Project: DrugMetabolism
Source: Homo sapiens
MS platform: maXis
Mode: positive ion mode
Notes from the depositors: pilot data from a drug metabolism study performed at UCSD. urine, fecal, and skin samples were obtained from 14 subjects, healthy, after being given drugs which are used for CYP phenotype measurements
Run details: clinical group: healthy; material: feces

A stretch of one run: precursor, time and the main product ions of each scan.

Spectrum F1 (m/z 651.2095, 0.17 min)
> 337.1041 100
> 338.1039 21
> 339.1155 17
> 337.0305 6
> 602.0146 4
> 534.3347 4
> 450.9476 4
> 575.1982 4
> 579.4458 4
> 519.9913 3
> 535.3184 3
> 405.0208 3
> 641.9996 3
> 427.0373 3
> 518.0170 3
> 365.1015 3
> 594.8837 3
> 614.9556 3

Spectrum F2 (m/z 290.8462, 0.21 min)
> 122.9225 100
> 249.0441 28
> 267.0527 18
> 206.8832 14
> 200.0392 12
> 157.0185 12
> 206.8595 11
> 189.0211 10
> 289.1425 10
> 84.0774 9
> 159.0097 9
> 124.9890 9
> 229.1118 9
> 267.1094 8
> 206.0774 8
> 208.0293 8
> 219.1363 8
> 276.9990 8

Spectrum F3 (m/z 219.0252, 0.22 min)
> 219.0261 100
> 148.0628 10
> 175.0421 6
> 177.0023 5
> 110.0567 4
> 201.0832 4
> 186.1122 4
> 184.0316 4
> 84.0427 4
> 200.0854 4
> 217.1030 3
> 142.0291 3
> 161.0263 3
> 107.0508 3
> 94.0220 3
> 164.0669 3
> 217.1217 2
> 147.0083 2

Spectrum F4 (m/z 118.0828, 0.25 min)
> 118.0826 100
> 100.0728 12
> 101.0515 11
> 87.0278 5
> 93.0158 4
> 76.9298 3
> 114.0891 3

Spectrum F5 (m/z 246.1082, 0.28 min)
> 246.1085 100
> 179.0328 11
> 199.0935 10
> 140.0192 10
> 83.0461 9
> 84.0450 9
> 186.0834 9
> 133.0402 8
> 213.0829 8
> 125.0217 8
> 132.0755 8
> 153.0675 8
> 205.1379 8
> 129.0487 7
> 229.0986 7
> 240.0212 7
> 141.9747 6
> 155.0442 6

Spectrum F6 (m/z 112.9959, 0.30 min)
> 112.9955 100
> 99.0172 6

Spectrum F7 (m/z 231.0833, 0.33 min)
> 231.0844 100
> 116.0678 9
> 170.0756 9
> 184.1101 8
> 186.1096 8
> 184.0659 7
> 159.0723 7
> 213.1283 7
> 215.1017 6
> 111.0638 6
> 227.9596 6
> 125.9895 6
> 177.0383 6
> 157.9733 5
> 166.0886 5
> 200.0378 5
> 208.0513 5
> 212.0989 5

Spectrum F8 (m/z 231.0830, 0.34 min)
> 231.0839 100
> 88.0762 8
> 172.0586 7
> 207.0171 7
> 166.1131 7
> 144.0969 7
> 130.0943 6
> 100.0733 6
> 127.0502 6
> 131.0548 6
> 143.0314 6
> 185.1105 6
> 199.0588 6
> 86.0879 6
> 177.0065 6
> 186.1069 6
> 195.0639 6
> 204.1126 6

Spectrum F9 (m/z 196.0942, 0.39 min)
> 196.0955 100
> 96.0400 30
> 112.0815 11
> 119.0474 7
> 166.0702 6
> 193.0268 6
> 157.1320 5
> 127.0304 5
> 150.0491 5
> 150.1055 5
> 144.0145 5
> 83.0471 4
> 126.9927 4
> 154.9375 4
> 194.0562 4
> 98.9766 4
> 101.0547 4
> 138.0450 3

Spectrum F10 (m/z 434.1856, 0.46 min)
> 434.1906 100
> 235.0518 14
> 198.1425 11
> 226.1013 10
> 388.1624 10
> 346.1923 9
> 224.0510 9
> 225.1224 9
> 236.0831 9
> 167.0818 8
> 203.1288 8
> 159.0773 8
> 408.8217 8
> 341.1659 8
> 210.0639 7
> 251.0953 7
> 388.8239 7
> 287.9926 7

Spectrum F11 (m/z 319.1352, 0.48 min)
> 319.1344 100
> 109.0599 10
> 310.0236 9
> 287.0799 8
> 302.9285 8
> 150.0641 8
> 231.0369 7
> 232.0807 7
> 289.0236 7
> 201.1212 7
> 230.9367 7
> 242.9953 7
> 130.0869 7
> 260.1086 7
> 283.9392 7
> 127.0388 6
> 283.1061 6
> 149.0545 6

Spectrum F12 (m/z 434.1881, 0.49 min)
> 434.1903 100
> 416.1690 16
> 432.1560 16
> 226.0786 14
> 337.1070 13
> 235.0508 13
> 232.0879 13
> 185.1046 11
> 287.8597 9
> 415.0206 8
> 184.0769 8
> 185.0779 8
> 364.8901 8
> 365.1319 8
> 406.1929 8
> 143.0805 7
> 214.1228 7
> 317.0031 7

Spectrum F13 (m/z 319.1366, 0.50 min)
> 238.0679 100
> 162.1228 97
> 264.9873 94
> 254.0973 88
> 260.0423 88
> 191.0212 82
> 231.0854 82
> 255.0440 82
> 301.1492 79
> 150.0529 76
> 265.0792 76
> 158.0759 74
> 186.0532 74
> 195.0753 74
> 273.0460 74
> 151.0589 71
> 157.0436 71
> 185.9598 71

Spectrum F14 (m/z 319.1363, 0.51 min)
> 319.1337 100
> 150.0598 13
> 185.1217 9
> 275.1032 8
> 201.0781 8
> 285.9997 7
> 300.0849 7
> 127.0394 7
> 147.0686 7
> 301.1245 7
> 312.0498 7
> 164.9209 7
> 204.0616 7
> 229.0739 6
> 248.1001 6
> 250.0459 6
> 263.0124 6
> 289.0237 6

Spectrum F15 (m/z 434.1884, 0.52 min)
> 434.1876 100
> 323.1617 7
> 392.1764 6
> 169.0952 5
> 417.0909 5
> 285.1137 5
> 269.1249 5
> 236.0159 5
> 251.0643 4
> 196.9726 4
> 304.0440 4
> 127.0846 4
> 245.0299 4
> 314.0169 4
> 432.1604 4
> 389.9828 4
> 405.0885 4
> 227.0838 4

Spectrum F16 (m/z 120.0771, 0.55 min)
> 120.0784 100
> 78.9827 11
> 103.0519 8
> 96.9912 6

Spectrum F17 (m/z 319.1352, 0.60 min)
> 319.1371 100
> 193.0665 10
> 137.0555 9
> 301.1281 8
> 313.2556 8
> 246.0240 8
> 157.0992 7
> 201.0482 7
> 201.0777 7
> 273.0749 7
> 308.9593 7
> 276.9537 7
> 118.0730 7
> 243.0167 7
> 143.1300 6
> 232.0824 6
> 255.1575 6
> 317.2336 6

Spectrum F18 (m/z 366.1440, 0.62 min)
> 366.1443 100
> 243.0975 43
> 180.0934 29
> 306.0871 27
> 273.0864 23
> 270.0244 22
> 364.0997 20
> 364.1432 19
> 113.0911 18
> 270.1075 18
> 310.1469 18
> 260.1252 17
> 287.9630 17
> 323.1390 16
> 283.9954 15
> 346.1396 15
> 195.0690 14
> 347.1483 14

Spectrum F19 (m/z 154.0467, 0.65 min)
> 154.0476 100
> 119.0814 9
> 127.9994 8
> 136.0681 8
> 140.0261 8
> 131.1711 7
> 125.0540 7
> 108.0223 5
> 116.9182 5
> 105.0250 5

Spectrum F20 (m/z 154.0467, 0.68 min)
> 154.0465 100
> 113.9638 10
> 101.0619 8
> 109.0987 6

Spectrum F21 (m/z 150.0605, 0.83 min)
> 150.0578 100
> 105.0312 59
> 84.9534 28
> 126.0001 25
> 140.0247 22
> 147.0225 21
> 123.0070 15

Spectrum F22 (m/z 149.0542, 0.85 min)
> 149.0563 100
> 105.0298 14
> 131.9997 10
> 139.0482 7
> 122.0195 5

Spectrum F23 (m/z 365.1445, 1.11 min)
> 304.1284 100
> 174.0717 90
> 118.0857 81
> 301.1446 81
> 285.1704 74
> 151.0890 71
> 217.0857 71
> 363.1476 71
> 207.0536 68
> 349.0341 68
> 318.8906 65
> 322.0195 61
> 346.9216 52

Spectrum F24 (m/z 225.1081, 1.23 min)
> 225.1111 100
> 126.0510 54
> 220.9619 30
> 157.0750 27
> 202.9514 27
> 159.9984 24
> 186.0609 22
> 189.0501 22
> 97.0736 21
> 80.9427 19
> 195.9593 19
> 213.9841 19
> 218.9748 19
> 161.0554 18
> 166.0979 18
> 168.0947 18
> 184.9688 18
> 207.1105 17

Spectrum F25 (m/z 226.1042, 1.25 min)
> 226.1060 100
> 202.9645 10
> 207.1068 9
> 204.9609 9
> 125.0926 8
> 130.0821 8
> 197.9534 8
> 112.9928 7
> 166.0952 7
> 197.0057 7
> 140.9740 7
> 120.0764 6

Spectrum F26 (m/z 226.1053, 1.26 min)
> 226.1049 100
> 105.0271 11
> 144.0390 10
> 95.0844 10
> 209.0789 8
> 156.0706 7
> 181.0668 7
> 185.0124 7
> 77.0350 7
> 172.9534 6
> 146.9723 6
> 194.0377 6
> 209.1496 5
> 187.0615 5

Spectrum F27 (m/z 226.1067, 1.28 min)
> 226.1073 100
> 126.0528 14
> 195.0950 12
> 133.0956 11
> 182.0805 8
> 196.9546 8
> 204.1409 8
> 204.9655 7
> 186.9557 6
> 125.0950 6
> 136.9283 6
> 161.0499 6
> 191.1416 6
> 127.1117 5
> 154.9439 5
> 172.9464 5

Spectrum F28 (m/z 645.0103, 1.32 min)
> 645.0141 100
> 149.0568 77
> 564.5105 48
> 472.3215 45
> 517.6055 36
> 395.4210 33
> 641.9968 30
> 274.0352 29
> 105.0238 27
> 441.3801 27
> 488.8289 25
> 626.2045 23
> 284.9153 22
> 432.8122 22
> 641.5135 22
> 534.9824 19
> 548.7131 19
> 610.6594 19

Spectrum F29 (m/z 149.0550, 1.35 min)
> 149.0571 100
> 105.0304 12
> 132.0031 10
> 130.0489 6
> 130.0837 6

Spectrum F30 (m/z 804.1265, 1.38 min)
> 183.0965 100
> 644.0164 19
> 184.0996 14
> 183.0679 7
> 657.4635 6
> 697.6072 6
> 183.1360 5
> 483.5909 5
> 645.0000 5
> 372.7795 5
> 575.3543 4
> 333.9091 4
> 354.9178 4
> 500.9851 4
> 559.7311 4
> 545.1467 4
> 634.8716 4
> 670.3724 4
